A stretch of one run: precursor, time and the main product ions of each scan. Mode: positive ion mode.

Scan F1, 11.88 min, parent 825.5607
mz_values <- c(105.0478, 125.0756, 152.1152, 214.1612, 218.9350, 226.9514, 259.1291, 298.9734, 316.1607, 317.2294, 332.1498, 334.1618, 344.8186, 362.9328, 391.2827, 475.2783, 477.3223, 486.3551, 522.5885, 541.3150, 556.8557, 566.9183, 647.4440, 656.4026, 658.4149, 661.4573, 685.4296, 686.4233, 708.5076, 718.4755, 757.3336, 759.5715, 760.5748, 761.5756, 768.5316, 770.5604)
intensity_values <- c(0.18, 0.17, 0.16, 0.18, 0.22, 0.35, 0.25, 0.16, 0.24, 0.25, 0.16, 0.21, 0.18, 0.26, 0.25, 0.18, 0.74, 0.34, 0.17, 0.16, 0.17, 0.18, 0.28, 0.25, 0.17, 0.24, 0.22, 0.20, 0.17, 0.17, 0.17, 1.00, 0.67, 0.32, 0.19, 0.39)

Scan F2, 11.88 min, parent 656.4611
mz_values <- c(138.9843, 158.9678, 161.0628, 163.1101, 164.9224, 173.0902, 179.0720, 181.0937, 183.1942, 184.8871, 189.0617, 225.0750, 235.1353, 304.1924, 307.2554, 320.1168, 320.8686, 325.0835, 363.1847, 369.6765, 372.7865, 395.2096, 430.6956, 437.2142, 489.3221, 523.7630, 545.3737, 549.3439, 570.8013, 590.6287, 607.3201, 608.6403, 621.2551, 621.8953, 652.6492, 653.5245)
intensity_values <- c(0.35, 0.43, 0.35, 0.32, 0.33, 0.32, 0.31, 0.39, 0.42, 0.39, 0.38, 0.94, 0.37, 0.36, 0.35, 0.58, 0.32, 0.32, 0.36, 0.34, 0.32, 0.44, 0.32, 0.88, 0.32, 0.35, 0.36, 1.00, 0.40, 0.36, 0.42, 0.31, 0.33, 0.37, 0.43, 0.54)

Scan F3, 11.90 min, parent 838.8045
mz_values <- c(128.0586, 158.9636, 175.1256, 176.1306, 179.1624, 195.0694, 221.0489, 226.9515, 242.9392, 254.1570, 279.0824, 282.1617, 285.1652, 294.9424, 300.1600, 311.1503, 318.1761, 328.1597, 346.1640, 362.9265, 430.9129, 437.8796, 498.8966, 558.3242, 566.2557, 566.8891, 610.4034, 634.8753, 670.4290, 702.8636, 703.8624, 730.4460, 731.4609, 782.5441, 783.5566, 834.5472)
intensity_values <- c(0.10, 0.09, 0.10, 0.10, 0.13, 0.12, 0.10, 1.00, 0.09, 0.15, 0.21, 0.10, 0.09, 0.14, 0.14, 0.11, 0.16, 0.11, 0.49, 0.38, 0.26, 0.12, 0.17, 0.09, 0.09, 0.31, 0.11, 0.15, 0.15, 0.29, 0.16, 0.21, 0.13, 0.23, 0.23, 0.16)

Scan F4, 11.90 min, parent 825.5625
mz_values <- c(62.9608, 162.1081, 176.1042, 189.0564, 207.1337, 218.9251, 226.9546, 261.1324, 284.3055, 304.1488, 332.1526, 334.1659, 343.2021, 356.1570, 374.1619, 375.2233, 389.2009, 417.2999, 430.9158, 477.3182, 486.3583, 501.4016, 544.2753, 619.2929, 644.4160, 647.4315, 647.4799, 658.4393, 685.4590, 694.4775, 716.4345, 759.5723, 760.5816, 761.5710, 771.5645, 823.5312)
intensity_values <- c(0.08, 0.15, 0.08, 0.09, 0.08, 0.11, 0.29, 0.07, 0.08, 0.07, 0.10, 0.13, 0.07, 0.07, 0.10, 0.08, 0.07, 0.08, 0.08, 0.14, 0.14, 0.08, 0.08, 0.09, 0.08, 0.10, 0.10, 0.12, 0.16, 0.08, 0.09, 1.00, 0.64, 0.13, 0.08, 0.08)

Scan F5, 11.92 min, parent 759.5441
mz_values <- c(405.1898, 423.1992, 517.3145, 518.3143, 535.3239, 536.3278, 647.4493, 648.4516, 649.4545, 756.5261, 757.5611)
intensity_values <- c(0.05, 0.12, 0.04, 0.05, 0.45, 0.16, 1.00, 0.48, 0.11, 0.05, 0.05)

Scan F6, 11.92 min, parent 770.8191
mz_values <- c(65.0129, 90.9785, 108.0804, 135.1191, 148.9362, 158.9642, 187.0995, 190.9467, 217.1925, 223.0895, 226.9529, 227.9544, 228.9510, 251.0967, 294.9335, 352.9006, 362.9301, 430.9161, 431.9181, 441.2932, 461.4445, 493.2794, 494.5754, 498.8964, 533.2853, 566.8884, 603.2568, 634.8741, 663.4119, 702.8657, 726.5439, 728.5712, 743.5734, 767.6131, 768.6236, 768.6982)
intensity_values <- c(0.09, 0.10, 0.07, 0.07, 0.08, 0.37, 0.07, 0.08, 0.07, 0.08, 1.00, 0.09, 0.08, 0.11, 0.10, 0.08, 0.22, 0.19, 0.08, 0.07, 0.07, 0.07, 0.10, 0.32, 0.07, 0.20, 0.07, 0.13, 0.16, 0.10, 0.10, 0.08, 0.07, 0.09, 0.09, 0.08)

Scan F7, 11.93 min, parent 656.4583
mz_values <- c(133.0725, 135.0381, 149.0601, 151.0739, 161.0579, 175.9590, 179.0687, 197.0815, 207.0657, 225.0775, 226.0798, 233.1713, 261.7923, 265.0743, 277.1727, 302.1033, 325.0958, 332.1959, 356.2209, 361.2420, 362.9349, 377.1898, 432.2357, 434.2453, 437.2130, 467.3354, 468.3280, 489.3185, 495.5717, 501.3750, 544.3644, 546.3800, 549.3425, 585.4356, 601.4449, 637.4478)
intensity_values <- c(0.14, 0.16, 0.15, 0.50, 0.16, 0.14, 0.47, 0.26, 0.35, 0.64, 0.17, 0.14, 0.15, 0.17, 0.16, 0.15, 0.24, 0.22, 0.18, 0.14, 0.14, 0.37, 0.81, 0.18, 0.30, 0.46, 0.46, 0.72, 0.17, 0.14, 0.97, 0.34, 1.00, 0.16, 0.37, 0.14)

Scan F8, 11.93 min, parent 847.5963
mz_values <- c(190.0924, 218.9324, 226.9533, 233.0785, 235.0978, 242.9292, 251.0929, 255.1513, 279.0859, 280.0883, 291.1384, 297.0972, 309.1280, 318.1655, 319.1744, 335.2260, 338.1512, 346.1673, 347.1731, 409.2248, 449.2072, 537.3007, 561.3401, 604.3750, 672.4458, 673.4564, 733.4858, 734.5109, 784.5552, 784.5746, 785.5948, 786.5913, 788.6055, 843.5735, 844.5776, 845.6107)
intensity_values <- c(0.05, 0.05, 0.07, 0.10, 0.08, 0.05, 0.12, 0.06, 0.40, 0.07, 0.05, 0.22, 0.10, 0.08, 0.13, 0.05, 0.08, 0.08, 0.07, 0.08, 0.08, 0.05, 0.08, 0.05, 0.06, 0.10, 0.07, 0.08, 0.08, 0.06, 0.12, 0.07, 0.07, 0.40, 0.29, 1.00)

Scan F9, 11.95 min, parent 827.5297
mz_values <- c(158.9664, 189.9632, 205.1219, 216.9224, 226.9527, 239.0919, 307.1503, 317.2290, 332.1470, 334.1686, 335.1711, 350.1650, 353.0461, 362.9234, 477.3167, 478.3201, 508.4046, 535.3259, 551.3136, 556.8583, 559.8562, 572.4243, 592.8358, 647.4437, 648.4582, 661.4617, 696.8696, 713.3052, 759.5696, 760.5761, 761.5597, 761.5850, 763.5853, 768.5358, 770.5509, 825.5922)
intensity_values <- c(0.07, 0.07, 0.08, 0.10, 0.21, 0.06, 0.06, 0.07, 0.08, 0.09, 0.08, 0.08, 0.06, 0.06, 0.14, 0.09, 0.07, 0.08, 0.07, 0.11, 0.06, 0.07, 0.07, 0.19, 0.09, 0.09, 0.06, 0.07, 1.00, 0.51, 0.09, 0.12, 0.10, 0.07, 0.10, 0.26)

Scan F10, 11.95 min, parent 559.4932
mz_values <- c(105.0724, 226.9541, 263.1592, 313.3693, 321.1826, 322.2214, 352.9029, 353.9142, 357.0137, 430.9214, 447.9360, 480.9752, 490.3482, 517.5055, 523.3671, 526.3080, 538.4496, 539.7897, 556.4050, 557.1094)
intensity_values <- c(0.97, 0.73, 0.80, 0.71, 0.66, 0.69, 0.51, 0.78, 0.59, 0.51, 0.81, 0.69, 0.61, 0.64, 0.61, 0.68, 0.66, 0.81, 0.93, 1.00)

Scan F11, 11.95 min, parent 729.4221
mz_values <- c(158.9657, 225.0749, 226.9494, 252.8764, 293.1709, 320.8617, 430.9114, 477.3165, 489.3250, 549.3363, 601.4465, 628.8237, 658.5001, 659.5040, 661.4655, 662.4677, 663.4785, 664.4658, 685.4333, 686.4345, 687.4369, 688.4434, 727.5123)
intensity_values <- c(0.04, 0.17, 0.08, 0.09, 0.06, 0.06, 0.06, 0.05, 0.05, 0.05, 0.13, 0.04, 0.04, 0.06, 0.61, 0.35, 0.07, 0.08, 1.00, 0.82, 0.16, 0.04, 0.12)

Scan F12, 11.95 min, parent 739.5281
mz_values <- c(167.1048, 179.0751, 181.0506, 226.9518, 233.0678, 234.1434, 253.0727, 271.0808, 272.0899, 288.1180, 308.1474, 322.1357, 326.1668, 336.9320, 362.0592, 362.9228, 368.1706, 381.2343, 410.7913, 414.1826, 430.9157, 444.2662, 489.3201, 495.3301, 570.3812, 572.3882, 575.4270, 576.4276, 630.3995, 632.4120, 633.4186, 643.5521, 684.5133, 698.4581, 736.5041, 736.5485)
intensity_values <- c(0.26, 0.26, 0.32, 0.77, 0.29, 0.32, 0.28, 0.48, 0.27, 0.40, 0.94, 0.26, 0.26, 0.29, 0.26, 0.37, 0.26, 0.28, 0.25, 0.28, 0.44, 0.26, 0.27, 0.39, 0.47, 0.47, 1.00, 0.37, 0.28, 0.69, 0.47, 0.30, 0.79, 0.31, 0.36, 0.26)

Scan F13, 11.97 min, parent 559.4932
mz_values <- c(139.0641, 155.9189, 158.9676, 161.0905, 169.0683, 216.9693, 219.0087, 226.9547, 263.1732, 279.1740, 295.1350, 327.8691, 352.8997, 353.0945, 354.8940, 354.9444, 362.9268, 381.9961, 413.9435, 423.3871, 430.9079, 431.9232, 445.0340, 448.3192, 471.4116, 491.2518, 491.9358, 494.4242, 516.5232, 521.4790, 526.3169, 554.1161, 556.4423, 556.5530, 557.3912, 557.5041)
intensity_values <- c(0.61, 0.43, 1.00, 0.46, 0.57, 0.46, 0.47, 0.46, 0.62, 0.44, 0.40, 0.44, 0.36, 0.48, 0.48, 0.44, 0.44, 0.53, 0.40, 0.49, 0.43, 0.43, 0.49, 0.45, 0.48, 0.39, 0.45, 0.40, 0.44, 0.43, 0.55, 0.40, 0.42, 0.60, 0.45, 0.39)

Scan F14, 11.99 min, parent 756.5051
mz_values <- c(226.9536, 320.1517, 391.2805, 423.1976, 424.1970, 517.3098, 535.3240, 536.3268, 584.3891, 585.3863, 647.4492, 648.4536, 649.4561, 753.5639)
intensity_values <- c(0.04, 0.06, 0.05, 0.11, 0.04, 0.09, 0.31, 0.14, 0.05, 0.05, 1.00, 0.33, 0.08, 0.05)

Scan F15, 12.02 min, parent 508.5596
mz_values <- c(188.9227, 201.9451, 241.2763, 255.2836, 256.2926, 270.3264, 282.2826, 282.3127, 284.2992, 343.9442, 405.2683, 413.2565, 439.1479, 442.2852, 458.4146, 492.5111, 505.3282, 505.4035, 505.5424, 506.3794, 506.4181, 506.5555, 506.5839)
intensity_values <- c(0.59, 0.47, 0.49, 0.49, 0.59, 0.80, 0.49, 0.51, 0.68, 0.79, 0.55, 0.65, 0.47, 0.49, 0.60, 0.65, 0.71, 0.47, 0.71, 0.69, 0.45, 0.89, 1.00)

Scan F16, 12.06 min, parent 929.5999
mz_values <- c(150.0875, 158.9619, 204.9885, 213.0885, 226.9527, 242.9301, 308.1824, 316.9210, 319.1500, 323.1017, 341.1045, 354.1586, 362.9294, 390.1859, 490.2332, 491.2225, 514.8796, 516.0726, 563.3710, 564.2634, 565.2783, 565.3384, 573.4500, 616.2124, 697.4746, 793.5521, 847.6628, 869.6334, 870.6230, 872.5914, 887.4105, 925.6215, 926.6010, 926.7339, 927.6393, 927.7260)
intensity_values <- c(0.19, 0.28, 0.19, 0.22, 1.00, 0.22, 0.20, 0.24, 0.20, 0.26, 0.20, 0.19, 0.26, 0.35, 0.23, 0.24, 0.19, 0.22, 0.24, 0.48, 0.25, 0.20, 0.19, 0.22, 0.29, 0.26, 0.28, 0.24, 0.48, 0.20, 0.22, 0.30, 0.20, 0.28, 0.22, 0.26)

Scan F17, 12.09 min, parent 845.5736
mz_values <- c(181.0485, 183.1999, 226.9569, 233.0855, 239.0554, 251.0855, 261.0741, 279.0864, 279.1638, 280.0916, 291.1284, 297.0988, 300.1596, 302.1432, 346.1672, 347.1667, 362.2421, 365.1833, 492.0340, 559.3364, 670.4356, 673.4640, 730.4475, 731.4499, 733.4731, 734.4896, 756.5905, 761.5865, 782.5436, 783.5838, 784.5807, 785.5847, 842.5729, 843.5872, 843.7836, 843.9163)
intensity_values <- c(0.08, 0.08, 0.12, 0.12, 0.08, 0.10, 0.11, 0.41, 0.08, 0.11, 0.09, 0.27, 0.12, 0.11, 0.31, 0.14, 0.09, 0.11, 0.08, 0.09, 0.10, 0.10, 0.10, 0.15, 0.14, 0.10, 0.08, 0.10, 0.13, 0.26, 0.11, 0.26, 1.00, 0.55, 0.09, 0.09)

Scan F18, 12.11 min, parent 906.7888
mz_values <- c(126.0838, 158.9625, 226.9516, 294.9395, 352.8891, 362.9222, 364.1338, 381.1993, 404.8990, 415.2202, 430.9130, 460.2393, 492.2459, 498.8980, 522.5952, 555.9873, 566.8909, 575.2601, 632.2672, 632.5324, 634.8794, 635.8822, 658.4153, 661.2973, 661.4574, 663.3060, 702.8615, 770.8543, 838.8227, 842.5685, 843.5622, 859.4987, 868.5842, 903.5619, 903.5806, 904.5615)
intensity_values <- c(0.09, 0.17, 1.00, 0.24, 0.08, 0.34, 0.11, 0.08, 0.09, 0.09, 0.24, 0.09, 0.09, 0.23, 0.11, 0.09, 0.23, 0.14, 0.13, 0.10, 0.17, 0.18, 0.10, 0.15, 0.13, 0.12, 0.34, 0.39, 0.16, 0.15, 0.09, 0.09, 0.09, 0.11, 0.21, 0.32)

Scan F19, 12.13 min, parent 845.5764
mz_values <- c(118.9883, 158.9633, 173.0669, 207.0708, 226.9497, 229.0926, 235.1418, 261.0813, 279.0850, 280.0892, 285.1721, 297.0969, 300.1580, 323.1558, 323.2766, 328.1591, 346.1641, 409.2258, 461.3078, 610.4053, 649.4875, 670.4242, 673.4644, 733.4890, 734.4875, 762.6088, 782.5504, 783.5747, 784.5869, 785.5859, 787.5353, 841.5909, 841.6733, 842.5724, 842.7772, 843.5959)
intensity_values <- c(0.09, 0.08, 0.08, 0.10, 0.24, 0.09, 0.14, 0.09, 0.44, 0.11, 0.10, 0.31, 0.13, 0.21, 0.08, 0.11, 0.13, 0.09, 0.08, 0.17, 0.11, 0.11, 0.11, 0.09, 0.12, 0.14, 0.15, 0.16, 0.08, 0.11, 0.09, 0.17, 0.14, 0.42, 0.10, 1.00)

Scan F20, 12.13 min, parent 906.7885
mz_values <- c(120.1112, 140.9554, 158.9663, 191.0210, 200.9505, 226.9529, 269.1141, 294.9387, 349.1792, 362.9271, 363.0108, 368.8740, 426.3826, 430.9117, 460.2184, 494.5976, 498.9013, 559.1413, 566.8763, 566.8881, 608.2976, 634.8706, 661.3099, 662.3013, 702.8754, 770.8542, 799.5500, 838.8424, 842.3613, 842.5699, 842.7657, 843.5873, 887.2432, 903.5657, 903.6114, 904.5859)
intensity_values <- c(0.08, 0.07, 0.17, 0.06, 0.07, 1.00, 0.05, 0.08, 0.07, 0.27, 0.05, 0.06, 0.06, 0.12, 0.06, 0.05, 0.21, 0.06, 0.14, 0.07, 0.06, 0.26, 0.08, 0.06, 0.09, 0.18, 0.05, 0.11, 0.06, 0.06, 0.06, 0.13, 0.06, 0.09, 0.15, 0.07)

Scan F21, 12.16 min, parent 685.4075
mz_values <- c(133.9972, 144.0464, 158.9655, 200.9563, 207.0624, 216.0971, 221.1498, 226.9519, 265.9664, 267.8588, 295.1939, 311.2877, 335.2141, 336.2183, 362.9290, 378.9031, 406.4310, 415.3265, 495.5856, 551.4409, 558.9112, 598.3743, 600.0502, 606.1549, 613.4041, 643.0940, 676.2413, 678.3080, 683.4451, 683.4876)
intensity_values <- c(0.40, 0.28, 0.59, 0.30, 0.32, 0.29, 0.34, 1.00, 0.31, 0.33, 0.40, 0.31, 0.36, 0.33, 0.40, 0.38, 0.28, 0.36, 0.31, 0.46, 0.36, 0.31, 0.42, 0.33, 0.28, 0.32, 0.32, 0.29, 0.49, 0.33)

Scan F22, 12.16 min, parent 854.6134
mz_values <- c(124.0629, 145.0994, 158.9685, 162.1308, 181.0486, 197.1991, 203.0354, 206.1669, 226.9535, 227.9585, 259.1202, 292.1686, 296.1316, 300.2040, 320.8766, 331.3025, 346.1624, 362.9254, 364.9401, 376.9734, 388.1365, 498.9809, 509.5372, 515.8994, 581.4653, 630.3973, 632.4155, 651.8654, 679.2725, 702.8259, 719.8651, 742.5251, 743.5244, 744.5279, 851.5925, 852.5960)
intensity_values <- c(0.22, 0.18, 0.34, 0.19, 0.21, 0.18, 0.22, 0.21, 0.74, 0.27, 0.22, 0.19, 0.18, 0.19, 0.19, 0.22, 0.18, 0.29, 0.18, 0.18, 0.18, 0.19, 0.20, 0.18, 0.21, 0.22, 0.18, 0.18, 0.20, 0.19, 0.20, 0.91, 1.00, 0.21, 0.22, 0.27)

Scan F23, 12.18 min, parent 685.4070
mz_values <- c(148.9120, 158.9626, 226.9520, 258.1599, 287.7155, 294.9443, 305.2528, 312.2997, 335.2174, 336.2328, 336.9303, 345.2039, 370.6539, 375.8100, 379.9254, 397.2151, 412.9651, 414.3454, 430.9110, 462.7798, 463.2337, 490.8560, 497.2661, 545.3631, 566.8959, 571.5779, 572.5776, 573.9262, 592.6527, 615.4562, 630.8027, 637.8756, 669.9572, 678.0642, 682.7314, 683.4640)
intensity_values <- c(0.52, 0.77, 1.00, 0.64, 0.67, 0.59, 0.61, 0.64, 0.86, 0.55, 0.62, 0.59, 0.59, 0.65, 0.61, 0.58, 0.58, 0.62, 0.62, 0.57, 0.55, 0.65, 0.68, 0.64, 0.54, 0.57, 0.59, 0.70, 0.62, 0.54, 0.70, 0.65, 0.64, 0.58, 0.54, 0.64)

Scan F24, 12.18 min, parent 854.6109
mz_values <- c(158.9713, 226.9530, 242.9274, 243.9384, 244.0666, 245.1541, 336.9339, 344.9858, 354.9115, 362.9307, 381.2178, 416.2801, 430.9080, 447.8978, 462.8954, 499.3187, 500.2500, 518.2838, 562.4928, 583.8751, 613.3941, 630.3932, 631.3627, 631.4011, 632.4204, 651.8673, 652.0482, 720.4952, 725.4614, 742.5183, 743.5200, 744.4452, 744.5297, 801.9329, 851.5787, 852.5737)
intensity_values <- c(0.19, 0.64, 0.19, 0.20, 0.22, 0.19, 0.17, 0.19, 0.24, 0.18, 0.20, 0.20, 0.29, 0.23, 0.19, 0.19, 0.17, 0.19, 0.17, 0.36, 0.19, 0.43, 0.18, 0.24, 0.18, 0.24, 0.21, 0.18, 0.23, 1.00, 0.29, 0.19, 0.38, 0.18, 0.38, 0.30)

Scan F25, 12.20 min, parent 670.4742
mz_values <- c(150.0650, 158.9649, 226.9527, 239.0873, 283.2643, 312.2989, 334.1236, 350.3472, 362.9237, 363.9230, 428.2441, 429.2437, 430.9147, 442.0285, 446.2527, 447.2523, 448.2648, 498.8976, 510.1154, 540.2703, 558.3726, 559.3761, 559.4697, 562.3875, 566.8870, 567.8917, 571.0151, 634.8771, 635.3831, 639.7653, 666.4363, 667.4772, 668.4747, 668.5167, 668.6155, 668.6522)
intensity_values <- c(0.07, 0.21, 0.63, 0.08, 0.11, 0.06, 0.22, 0.07, 0.27, 0.07, 0.12, 0.08, 0.14, 0.06, 0.64, 0.19, 0.09, 0.16, 0.09, 0.06, 1.00, 0.23, 0.07, 0.06, 0.09, 0.07, 0.09, 0.07, 0.06, 0.06, 0.06, 0.08, 0.06, 0.07, 0.12, 0.07)

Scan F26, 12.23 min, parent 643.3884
mz_values <- c(158.9605, 226.9511, 233.1496, 234.1535, 247.1695, 283.2623, 294.1302, 310.9041, 321.0040, 342.1516, 342.9068, 351.1750, 352.1824, 453.0851, 463.3036, 464.3069, 497.3740, 511.8565, 566.8091, 575.4258, 575.5060, 575.5728, 575.8716, 576.4315, 577.4288, 578.4313, 587.4250, 606.8785, 640.3947, 640.4414, 640.9453)
intensity_values <- c(0.04, 0.05, 0.05, 0.05, 0.05, 0.07, 0.05, 0.04, 0.06, 0.04, 0.05, 0.09, 0.05, 0.05, 0.15, 0.08, 0.05, 0.04, 0.04, 1.00, 0.04, 0.06, 0.04, 0.46, 0.20, 0.04, 0.04, 0.05, 0.05, 0.06, 0.07)

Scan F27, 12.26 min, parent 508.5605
mz_values <- c(181.0274, 256.2659, 256.3025, 268.3017, 339.8707, 386.2571, 390.9967, 411.3817, 445.5187, 465.3830, 505.3446, 505.5517, 506.5404, 506.5691)
intensity_values <- c(0.85, 0.58, 1.00, 0.63, 0.66, 0.93, 0.86, 0.85, 0.71, 0.64, 0.49, 1.00, 0.75, 0.66)

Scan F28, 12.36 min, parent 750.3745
mz_values <- c(124.0583, 160.0844, 205.0906, 226.9526, 251.1150, 270.9782, 312.1551, 363.2115, 463.2545, 494.5596, 495.3013, 496.0723, 684.5466, 685.3331, 688.4941, 693.3402, 694.3515, 695.3417, 696.3448, 697.3889, 702.5452, 709.3810, 709.5947, 710.0507, 710.3813, 710.5156, 710.8783, 711.3760, 712.3779, 712.9122, 713.3751, 746.5175, 746.8431, 747.5396, 747.8606, 748.5907)
intensity_values <- c(0.08, 0.06, 0.06, 0.06, 0.07, 0.06, 0.06, 0.07, 0.07, 0.10, 0.11, 0.07, 0.06, 0.06, 0.06, 0.08, 0.08, 0.06, 0.06, 0.07, 0.06, 1.00, 0.10, 0.06, 0.69, 0.06, 0.06, 0.71, 0.33, 0.07, 0.08, 0.06, 0.12, 0.12, 0.10, 0.10)

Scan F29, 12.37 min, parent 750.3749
mz_values <- c(72.0561, 181.0512, 251.0952, 381.2816, 415.1439, 494.5758, 508.5851, 522.3623, 523.3180, 653.3210, 687.4632, 693.3369, 709.3797, 710.3871, 710.5252, 711.3783, 711.7605, 712.2690, 712.3837, 746.8547, 747.5205, 747.5771, 747.8453, 748.5219)
intensity_values <- c(0.05, 0.05, 0.06, 0.05, 0.05, 0.05, 0.04, 0.04, 0.05, 0.07, 0.06, 0.06, 1.00, 0.64, 0.05, 0.60, 0.04, 0.06, 0.32, 0.11, 0.04, 0.07, 0.05, 0.10)

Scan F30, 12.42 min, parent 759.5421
mz_values <- c(147.1149, 203.1453, 224.1932, 226.9481, 226.9762, 227.0152, 255.0728, 320.1427, 370.2313, 376.2487, 379.7856, 388.2684, 405.1867, 431.2620, 433.2354, 466.5235, 515.3817, 517.3210, 535.3200, 536.3216, 544.3773, 626.9276, 637.1398, 644.4127, 645.4443, 646.4516, 647.4492, 648.4546, 649.4513, 711.5829, 736.1064, 755.9806, 756.5319, 757.0327, 757.5683, 758.0314)
intensity_values <- c(0.06, 0.06, 0.07, 0.06, 0.07, 0.06, 0.07, 0.08, 0.06, 0.06, 0.07, 0.06, 0.10, 0.06, 0.08, 0.06, 0.14, 0.06, 0.34, 0.15, 0.10, 0.06, 0.06, 0.08, 0.17, 0.14, 0.70, 0.36, 0.09, 0.06, 0.06, 0.06, 0.31, 0.22, 1.00, 0.07)

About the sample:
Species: Cyanobacteria
Acquired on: maXis
Preparation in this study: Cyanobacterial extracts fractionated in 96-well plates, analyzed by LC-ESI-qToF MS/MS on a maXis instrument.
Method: LC-ESI-qToF MS/MS, maXis
Data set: Cyanobacteria
